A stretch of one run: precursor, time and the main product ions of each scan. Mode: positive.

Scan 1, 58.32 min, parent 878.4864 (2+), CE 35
1526.2543=100%
550.6899=72%
1700.0782=65%
1207.5470=62%
820.5527=57%
1526.9153=51%
763.9664=46%
1058.4924=46%
522.8060=44%
863.8461=38%
1316.3658=36%
827.7509=36%
1498.4779=34%
1014.3506=32%

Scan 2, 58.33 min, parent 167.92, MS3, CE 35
125.9379=100%
109.9859=63%
149.8918=34%
138.2133=11%
122.0891=10%
126.8166=8%

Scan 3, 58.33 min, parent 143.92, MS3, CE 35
126.0045=100%

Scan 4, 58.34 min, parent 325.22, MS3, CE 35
307.1740=100%
247.4622=47%
168.9380=31%
135.0749=21%
200.9086=20%
123.1014=18%
225.1681=15%
158.9289=13%
269.2994=12%
181.0427=12%
195.2004=9%
251.1393=8%
253.3000=7%
107.1696=5%

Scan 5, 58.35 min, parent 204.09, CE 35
143.9291=100%
168.0113=91%
114.0066=62%
185.9956=56%
126.0354=54%
138.0382=22%
156.0633=21%
95.9411=15%
144.9898=10%
150.0067=9%
162.0505=7%
126.9431=6%

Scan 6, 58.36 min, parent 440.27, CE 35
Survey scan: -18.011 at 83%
422.2980=100%
419.3152=99%
366.3051=45%
298.2978=43%
387.2786=37%
183.9683=36%
353.3211=35%
158.9930=32%
237.1799=32%
254.2689=32%
185.1851=29%
390.8886=28%
421.2978=28%
241.0292=27%

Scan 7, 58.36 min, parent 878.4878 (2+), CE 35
1704.8459=100%
973.4427=99%
1701.8593=95%
1497.3331=85%
1314.7681=81%
1048.0657=78%
931.6612=64%
1499.7594=63%
1619.7063=53%
868.4653=37%
834.1190=36%
1060.4441=34%
650.1397=32%
972.7761=32%

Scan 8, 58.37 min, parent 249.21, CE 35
173.0410=100%
231.2069=46%
174.7997=21%
114.8783=13%
182.8276=12%
226.1244=10%
208.0366=10%
209.0770=9%
116.9305=8%
139.0314=7%
153.0778=6%

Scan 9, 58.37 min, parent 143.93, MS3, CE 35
126.0462=100%

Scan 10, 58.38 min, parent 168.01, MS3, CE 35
109.9799=100%
125.9935=100%
150.0146=72%
97.7953=28%
138.0918=20%
127.0156=19%
99.0047=8%
139.9555=5%

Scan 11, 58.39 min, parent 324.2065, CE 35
268.1591=100%

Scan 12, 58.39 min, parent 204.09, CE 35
167.9270=100%
143.9971=75%
113.9199=53%
186.0440=51%
125.9720=46%
156.0558=29%
95.8822=18%
137.9316=17%
149.9285=6%

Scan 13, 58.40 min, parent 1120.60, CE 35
1107.8020=100%
1079.4415=76%
1089.2267=48%
1084.2689=39%
476.9781=31%
314.6791=21%

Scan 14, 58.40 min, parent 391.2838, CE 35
149.0819=100%
343.0942=82%
357.1081=62%
279.9964=61%
279.3011=60%
321.1003=59%
150.0339=55%
374.3435=55%
166.8861=50%
205.1960=33%
289.0219=29%
153.0013=25%
342.1729=23%
154.8906=21%

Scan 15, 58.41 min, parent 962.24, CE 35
887.8593=100%
903.2090=65%
942.7877=23%
926.8579=15%
873.2070=10%

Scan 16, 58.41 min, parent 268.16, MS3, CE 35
212.0890=100%
251.9880=8%

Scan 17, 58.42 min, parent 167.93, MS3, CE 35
110.1018=100%
138.0805=72%
125.9647=71%
124.0927=29%
126.9422=16%
79.8930=9%
98.0029=9%
140.0936=7%

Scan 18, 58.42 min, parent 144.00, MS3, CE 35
125.9256=100%

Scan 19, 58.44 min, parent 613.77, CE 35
601.2725=100%
604.7092=93%
511.2066=81%
575.8652=69%
451.4830=60%
377.4016=51%
415.0624=51%
595.3671=40%
542.1994=39%
501.5717=30%
401.2390=27%
558.8687=26%
395.1686=22%
481.4431=9%

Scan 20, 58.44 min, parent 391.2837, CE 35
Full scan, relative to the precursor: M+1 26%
374.3167=100%
167.8455=79%
150.0558=75%
343.2520=70%
375.4571=60%
280.0903=58%
383.2986=58%
148.9177=54%
268.2897=42%
357.4232=39%
342.3952=37%
360.8343=34%
205.0995=28%
339.1223=26%

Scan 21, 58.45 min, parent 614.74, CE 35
596.1823=100%
523.8335=75%
597.0465=50%
591.5204=43%
396.0289=27%
525.0426=26%
451.3329=23%
530.9358=23%
597.8213=21%
558.5534=21%
330.3022=15%
383.1009=12%
587.9481=8%
559.8472=8%

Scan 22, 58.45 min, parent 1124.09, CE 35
653.4995=100%
1094.6472=85%
1116.2634=73%
1106.6733=27%
342.1464=21%
748.3175=20%
435.9401=19%
873.5134=17%

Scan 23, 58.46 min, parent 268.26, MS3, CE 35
212.0621=100%
252.2336=4%

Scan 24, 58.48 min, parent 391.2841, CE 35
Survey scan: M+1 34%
149.0698=100%
149.9280=95%
280.0730=75%
343.1698=71%
375.3418=58%
356.9230=45%
374.4039=34%
362.8940=32%
167.9975=31%
190.9879=25%
371.2570=23%
279.0914=22%
362.2622=21%
187.0543=21%

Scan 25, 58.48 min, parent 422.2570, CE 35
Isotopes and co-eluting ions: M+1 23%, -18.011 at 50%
387.0300=100%
178.0719=97%
404.3115=84%
386.1533=76%
390.8742=74%
369.1899=72%
413.3055=71%
284.8940=70%
333.3595=63%
299.0987=59%
393.1549=58%
376.4440=55%
413.9641=50%
265.0059=45%

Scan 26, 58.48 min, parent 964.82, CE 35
927.7285=100%
744.7337=33%
823.1572=24%

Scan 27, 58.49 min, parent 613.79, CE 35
555.3248=100%
567.3546=64%
498.9864=28%
597.5636=26%
426.9758=26%

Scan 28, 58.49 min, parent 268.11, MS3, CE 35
212.0769=100%

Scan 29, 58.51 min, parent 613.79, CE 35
585.9443=100%
569.1597=70%
596.0129=38%
576.6221=38%
487.3030=34%
500.5027=34%
483.4611=31%
571.0922=24%
577.2889=23%
471.2026=23%
179.1455=18%
562.9891=17%
550.5600=16%
353.4048=15%

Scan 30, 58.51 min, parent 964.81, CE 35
943.6705=100%
622.5602=60%
317.5011=34%

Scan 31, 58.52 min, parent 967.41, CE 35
863.8235=100%
948.0095=75%
952.1033=65%
835.3566=62%
949.2215=42%
742.7875=31%
905.2445=29%
886.3387=25%

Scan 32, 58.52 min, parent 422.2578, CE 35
405.2266=100%
354.8204=78%
279.2916=76%
373.1930=48%
351.3481=46%
160.8570=43%
337.2153=42%
357.7304=29%
404.1109=17%
387.0135=15%
318.7504=14%

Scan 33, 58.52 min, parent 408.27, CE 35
259.0953=100%
341.1548=66%
358.4115=53%
350.3285=44%
246.9279=40%
390.2791=38%
391.0367=38%
299.0892=32%
150.9987=18%
373.4060=18%
203.9165=18%

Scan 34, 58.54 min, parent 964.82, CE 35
935.0429=100%
862.7527=49%
757.0439=22%
553.4847=14%

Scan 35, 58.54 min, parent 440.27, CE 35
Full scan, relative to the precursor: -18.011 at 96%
404.7640=100%
423.2155=57%
334.2069=41%
420.9503=31%
411.6608=27%
421.9417=24%
386.8467=20%
325.2864=20%
368.6793=17%
313.3822=16%
133.0073=16%
294.8885=13%
282.1454=12%
398.9975=12%

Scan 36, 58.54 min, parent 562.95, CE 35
504.5407=100%
545.3416=97%
359.3879=54%
472.7794=50%
339.2726=33%
527.1661=31%
398.8975=23%
498.7917=23%
378.8300=22%

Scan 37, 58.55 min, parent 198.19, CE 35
180.0915=100%
97.0867=50%
121.1413=48%
110.9584=45%
162.8572=45%
128.0459=41%
107.0805=40%
177.0130=26%
94.9443=26%
109.1021=24%
156.2011=22%
68.9100=19%
78.9110=15%
116.0491=13%

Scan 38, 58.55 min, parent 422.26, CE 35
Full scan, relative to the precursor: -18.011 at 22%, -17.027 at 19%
369.1562=100%
387.1841=88%
403.8137=79%
337.2634=62%
385.9563=58%
355.1781=54%
373.0922=53%
391.0587=47%
413.0159=38%
405.1262=37%
333.1082=34%
261.1209=33%
286.3470=30%
365.3637=29%

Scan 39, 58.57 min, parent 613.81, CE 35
543.7729=100%
596.5058=37%
539.0517=25%
578.1055=16%
535.2546=13%
451.1690=12%
595.3658=9%
498.9635=9%
488.2735=8%

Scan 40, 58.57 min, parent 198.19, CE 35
82.8738=100%
106.9733=92%
93.0576=86%
179.8024=77%
96.9570=72%
80.9126=68%
127.8933=59%
124.9233=52%
111.1118=44%
135.0246=37%
163.0526=35%
180.8853=34%
114.1428=34%
121.0666=32%

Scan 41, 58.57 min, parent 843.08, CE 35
819.9830=100%
543.9279=46%
652.1821=26%
805.6702=11%
595.5534=8%

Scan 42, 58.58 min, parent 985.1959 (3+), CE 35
1978.3517=100%
1996.5441=72%
1975.0665=36%
1975.7009=33%
1993.9471=14%
1965.8976=13%
1941.5468=8%
1957.4358=6%
1953.4382=6%
1874.8698=5%
1952.1761=5%
1958.3834=5%
1974.3547=5%
1962.5715=5%

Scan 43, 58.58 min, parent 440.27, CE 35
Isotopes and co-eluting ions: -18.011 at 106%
207.1109=100%
279.2686=86%
395.4732=68%
257.7876=59%
339.0921=49%
353.3921=49%
392.1397=34%
380.0389=34%
404.3766=33%
303.1955=28%
340.9374=27%
379.4193=24%
386.9808=22%
293.2398=19%

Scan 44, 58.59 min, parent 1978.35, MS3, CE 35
1976.3911=100%
1962.7981=27%
1958.8796=23%
1941.2930=15%
1883.9387=13%
1927.9016=10%
1945.5046=8%
1942.3806=8%
1937.4353=8%
1964.9919=7%
1949.8413=7%
1959.7234=6%
1901.0256=5%
1931.1812=5%

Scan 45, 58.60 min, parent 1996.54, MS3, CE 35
1937.8010=100%
1988.2507=63%
1975.4585=55%
1964.8416=51%
1989.5083=36%
1992.8630=34%
1960.0544=33%
1969.2473=18%
1963.0159=17%
1972.2517=16%
1945.4392=14%
1915.9387=14%
1874.6345=11%
1977.0725=9%

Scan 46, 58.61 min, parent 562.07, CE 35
525.6982=100%
544.2005=57%
449.1076=40%
428.0275=31%

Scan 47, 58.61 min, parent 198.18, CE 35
82.9198=100%
180.0034=96%
96.9543=89%
168.1703=69%
120.8630=65%
93.0544=65%
68.9677=65%
71.9262=64%
107.0588=60%
128.0983=51%
135.1308=49%
151.9314=37%
156.9480=32%
138.1640=30%

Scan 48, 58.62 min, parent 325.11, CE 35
269.1715=100%
268.1551=91%
306.9567=17%
288.9437=10%
247.2111=5%

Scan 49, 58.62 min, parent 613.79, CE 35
427.2722=100%
594.7903=74%
519.4095=62%
375.1147=34%
565.2037=30%
569.9372=26%
403.8967=25%
496.9305=25%
600.9802=24%
541.0601=20%
522.8590=18%
576.6555=16%
523.9248=12%
565.8365=11%

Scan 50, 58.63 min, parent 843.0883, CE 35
683.4472=100%
757.5615=80%
529.1103=57%
553.9934=27%

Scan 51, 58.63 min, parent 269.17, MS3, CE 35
213.1499=100%
212.1316=31%
253.0341=11%
122.1118=11%

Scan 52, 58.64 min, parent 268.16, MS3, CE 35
212.0757=100%
252.2307=7%

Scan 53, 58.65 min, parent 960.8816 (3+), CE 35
1992.3131=100%
1995.7953=85%
1976.6554=80%
1943.5966=43%
1985.5602=38%
1956.9130=36%
1997.5472=30%
1843.8954=30%
1911.4618=29%
1963.8362=29%
1771.5657=26%
1948.9446=25%
1982.6261=23%
1993.9392=23%

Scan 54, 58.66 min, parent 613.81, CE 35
596.6777=100%
595.0973=96%
568.3481=85%
443.1093=71%
433.2316=65%
595.9465=52%
542.1575=48%
597.5161=45%
535.9739=45%
486.9755=42%
580.5989=40%
475.6660=33%
413.3716=33%
441.4822=29%

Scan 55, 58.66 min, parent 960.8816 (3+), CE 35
1999.9381=100%
1967.5863=100%
1930.6047=84%
1977.7610=60%
1939.0339=51%
1995.6921=51%
1978.8466=47%
1987.2516=39%
1936.3928=37%
1983.1589=25%
1957.5211=22%
1976.3256=22%
1928.4679=21%
1964.9221=21%

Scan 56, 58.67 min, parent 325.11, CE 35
268.1561=100%
269.1565=26%
307.2174=8%

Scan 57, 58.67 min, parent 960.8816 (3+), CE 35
1974.8160=100%
1954.1521=57%
1985.3411=56%
1979.2426=43%
1992.3601=38%
1999.8448=32%
1975.9025=30%
1943.8759=20%
1983.5775=20%
1982.4006=19%
1964.8182=17%
1893.5857=16%
1900.6154=16%
1967.9935=13%

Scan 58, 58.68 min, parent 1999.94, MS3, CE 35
1991.8140=100%
1957.8459=96%
1905.1812=66%
1982.5928=63%
1942.4773=62%
1995.6150=54%
1992.8992=50%
1994.7551=50%
1938.4558=35%
1940.6304=32%
1955.4885=29%
1960.5676=29%
1980.9814=27%
1981.6111=26%

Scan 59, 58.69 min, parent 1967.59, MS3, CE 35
1939.0750=100%
1957.0310=79%
1905.0806=60%
1910.2632=50%
1902.4939=49%
1899.5916=47%
1911.5996=29%
1857.4626=28%
1965.3965=27%
1925.7053=24%
1926.9348=24%
1953.8591=23%
1962.1267=22%
1945.9392=22%

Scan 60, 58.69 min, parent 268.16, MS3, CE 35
212.0702=100%
252.2421=13%

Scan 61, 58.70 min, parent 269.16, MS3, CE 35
213.0943=100%
212.2414=29%
185.1318=6%
253.3293=4%

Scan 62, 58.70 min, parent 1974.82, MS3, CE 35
1973.1028=100%
1926.3123=37%
1970.3948=35%
1841.1624=25%
1954.8989=24%
1962.7844=20%
1835.1121=18%
1967.6155=16%
1843.2966=13%
1884.7354=12%
1946.9329=12%
1792.1211=12%
1931.5422=11%
1797.4006=10%

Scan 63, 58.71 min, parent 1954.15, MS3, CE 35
1936.4172=100%
1916.4050=64%
1939.7173=37%
1932.8848=25%
1932.2532=23%
1928.9939=23%
1828.8896=22%
1908.2263=21%
1930.5295=17%
1920.1550=13%
1937.8040=11%
1915.5496=10%
1935.3118=10%
1946.8740=9%

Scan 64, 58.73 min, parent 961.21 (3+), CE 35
1938.1360=100%
1957.6335=52%
1988.5336=51%
1936.6830=47%
1993.7156=46%
1956.3514=44%
1962.4586=35%
1906.4500=35%
1925.6458=32%
1986.4340=28%
1982.9554=25%
1995.9523=23%
1966.9420=19%
1994.5280=18%

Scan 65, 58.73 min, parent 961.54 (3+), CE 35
1980.3263=100%
1998.2375=92%
1983.5695=52%
1972.5177=52%
1976.5404=43%
1767.5973=38%
1987.9418=33%
1973.6193=29%
1917.9822=25%
1975.2117=24%
1903.6492=22%
1936.3098=20%
1968.1559=20%
1996.6703=18%

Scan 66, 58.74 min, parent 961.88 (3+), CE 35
1997.2557=100%
1999.7162=56%
1985.5153=52%
1995.2639=46%
1972.9061=40%
1929.1863=32%
1992.3497=30%
1988.8285=25%
1965.2408=24%
1907.9501=23%
1959.5979=21%
1986.2389=14%
1978.5912=14%
1961.7719=12%

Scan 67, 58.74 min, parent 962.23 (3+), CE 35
1991.4548=100%
1974.4163=89%
1989.2616=83%
1976.4080=74%
1963.5963=68%
1934.2703=64%
1997.4989=58%
1965.5585=49%
1989.8844=48%
1986.9840=33%
1944.7550=33%
1926.1864=29%
1999.7899=28%
1911.6511=27%

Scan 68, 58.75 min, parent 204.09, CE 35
144.0075=100%
167.9468=99%
185.9649=59%
113.9752=57%
125.9493=45%
138.0184=27%
156.0333=24%
95.9001=14%
150.1107=9%
144.9209=8%
126.9914=5%

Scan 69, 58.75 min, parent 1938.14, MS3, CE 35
1897.4446=100%
1907.8918=22%
1934.6643=18%
1932.5923=13%
1797.2944=9%
1866.8577=6%
1919.0229=6%
1768.7654=6%
1869.8938=5%
1880.7991=5%
1920.5686=5%
1804.3376=5%
1831.3276=4%
1874.0166=4%

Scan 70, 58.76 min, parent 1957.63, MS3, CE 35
1954.3215=100%
1943.3538=93%
1945.3872=74%
1855.7666=74%
1899.4387=63%
1918.8240=52%
1892.0974=45%
1933.8582=44%
1927.5779=44%
1880.7046=40%
1925.7637=39%
1887.9773=37%
1829.6875=31%
1941.8848=28%

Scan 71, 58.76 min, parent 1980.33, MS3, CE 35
1971.3186=100%
1953.3169=79%
1948.3020=72%
1976.3088=42%
1912.0325=41%
1970.0769=32%
1978.4109=30%
1957.3291=25%
1965.5803=24%
1870.3523=22%
1949.0537=21%
1915.5391=20%
1975.4529=17%
1891.6169=14%

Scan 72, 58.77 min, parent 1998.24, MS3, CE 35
1948.3228=100%
1946.0969=92%
1979.6936=85%
1976.2178=65%
1940.1335=53%
1937.3184=48%
1962.0947=45%
1995.4929=40%
1985.2742=36%
1922.1848=34%
1950.6794=30%
1981.9307=29%
1971.2234=27%
1983.0601=26%

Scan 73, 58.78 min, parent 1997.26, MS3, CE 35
1988.5854=100%
1966.9507=79%
1982.2073=60%
1994.4153=60%
1986.6648=58%
1968.1560=48%
1976.2034=40%
1992.7517=39%
1930.3208=30%
1976.8176=26%
1991.1555=19%
1969.1370=19%
1972.9890=18%
1932.8369=15%

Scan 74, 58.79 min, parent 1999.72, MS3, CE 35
1920.1643=100%
1953.4707=70%
1976.3501=67%
1988.4067=54%
1958.6467=47%
1898.4937=45%
1949.0417=35%
1905.9622=35%
1913.6780=27%
1950.0701=27%
1984.8987=27%
1966.1653=25%
1984.1360=25%
1935.1626=24%

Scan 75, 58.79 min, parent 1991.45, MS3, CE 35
1987.8210=100%
1989.6223=57%
1889.6792=37%
1976.2737=30%
1984.9016=22%
1965.0442=19%
1824.9988=15%
1949.2566=15%
1944.8162=15%
1920.8506=15%
1980.2009=15%
1967.0322=14%
1884.3086=13%
1826.3279=12%

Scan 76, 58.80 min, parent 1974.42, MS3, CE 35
1922.1575=100%
1946.1228=94%
1964.8987=77%
1932.0359=34%
1943.4004=29%
1872.1497=27%
1952.7759=26%
1878.1892=24%
1968.4280=22%
1950.8616=22%
1892.9102=20%
1956.1716=16%
1930.2507=15%
1957.0303=15%

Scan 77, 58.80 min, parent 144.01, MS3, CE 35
126.0070=100%

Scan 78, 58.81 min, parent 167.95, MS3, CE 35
126.0982=100%
109.9983=81%
150.0887=58%
127.0773=22%
138.1517=17%
97.8173=16%
122.0003=6%

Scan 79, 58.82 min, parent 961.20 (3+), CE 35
1979.7606=100%
1994.5265=72%
1976.4650=31%
1991.9327=29%
1963.9054=28%
1891.7731=26%
1949.7054=22%
1878.4117=19%
1978.6730=18%
1933.1062=18%
1931.4210=16%
1982.1052=15%
1926.0676=12%
1960.1091=12%

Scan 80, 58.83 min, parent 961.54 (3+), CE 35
1999.0227=100%
1951.5004=50%
1997.7535=41%
1973.4958=30%
1985.6594=23%
1886.1207=20%
1953.7169=17%
1933.1721=16%
865.5749=15%
1981.9524=12%
1975.4861=11%
1922.5018=10%
1917.3484=10%
1934.8987=10%

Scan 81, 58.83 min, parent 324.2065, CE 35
268.1823=100%
212.1175=5%

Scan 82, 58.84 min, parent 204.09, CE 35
167.9587=100%
144.0325=73%
186.0551=45%
113.9895=44%
125.9781=26%
155.9005=25%
137.9072=18%
150.0763=6%
96.8843=5%
127.0287=5%
144.9569=4%

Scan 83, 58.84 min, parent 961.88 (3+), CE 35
1925.5814=100%
1981.3444=87%
922.1465=34%
1974.3588=33%
1999.0543=31%
884.6056=27%
1946.4412=24%
1221.2280=23%
1990.2831=22%
865.7399=22%
1070.7031=18%
1953.7898=18%
1823.3879=17%
1985.1642=17%

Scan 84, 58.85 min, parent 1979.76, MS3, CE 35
1958.2756=100%
1964.7837=47%
1956.9197=25%
1954.6182=25%
1903.8477=17%
1941.8335=17%
1938.5254=16%
1878.9092=14%
1966.2922=13%
1944.8523=11%
1972.0923=11%
1764.1101=10%
1887.6060=9%
1930.0381=8%

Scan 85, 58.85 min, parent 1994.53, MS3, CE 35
1974.8975=100%
1901.5808=96%
1990.5698=77%
1918.1787=74%
1899.1084=62%
1988.9548=61%
1983.3816=61%
1991.9446=54%
1936.9751=54%
1771.5325=50%
1985.6355=50%
1932.8916=47%
1967.2175=46%
1979.8857=42%

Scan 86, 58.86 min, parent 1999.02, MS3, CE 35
1988.3625=100%
1984.1230=92%
1963.1765=24%
1960.7952=24%
1978.0540=23%
1980.1963=21%
1963.9900=19%
1933.8711=15%
1986.7385=14%
1932.5662=14%
1912.0879=13%
1982.7432=11%
1959.4651=10%
1969.7346=9%

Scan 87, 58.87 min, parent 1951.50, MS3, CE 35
1946.6008=100%
1934.8181=56%
1932.0271=51%
1947.5923=37%
1938.2200=34%
1899.1555=30%
1941.3020=24%
1936.1575=22%
1855.2322=17%
1894.7896=15%
1742.6780=13%
1881.5662=11%
1925.1299=10%
1901.4089=9%

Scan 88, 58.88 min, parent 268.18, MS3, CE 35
212.0849=100%
252.2062=7%

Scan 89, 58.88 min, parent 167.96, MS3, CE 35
149.9073=100%
126.0042=70%
121.8640=34%
109.8733=33%
137.8458=24%
127.0576=14%
108.0009=7%
111.7931=5%
84.0059=5%

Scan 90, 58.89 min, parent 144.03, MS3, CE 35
125.9429=100%

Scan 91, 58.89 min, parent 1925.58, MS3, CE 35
1853.7114=100%
1921.3689=41%
1861.4963=16%
1895.3372=15%
1877.0002=13%
1899.4377=9%
1902.7725=8%
1905.1106=7%
1917.5667=6%
1918.9587=6%
1907.7544=5%
1912.9497=4%

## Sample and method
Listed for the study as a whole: food metagenome, blank sample
Mass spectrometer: LTQ-FT (Thermo Fisher Scientific)
Run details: food: Lactic acid bacteria beverages; organism: food metagenome
Title: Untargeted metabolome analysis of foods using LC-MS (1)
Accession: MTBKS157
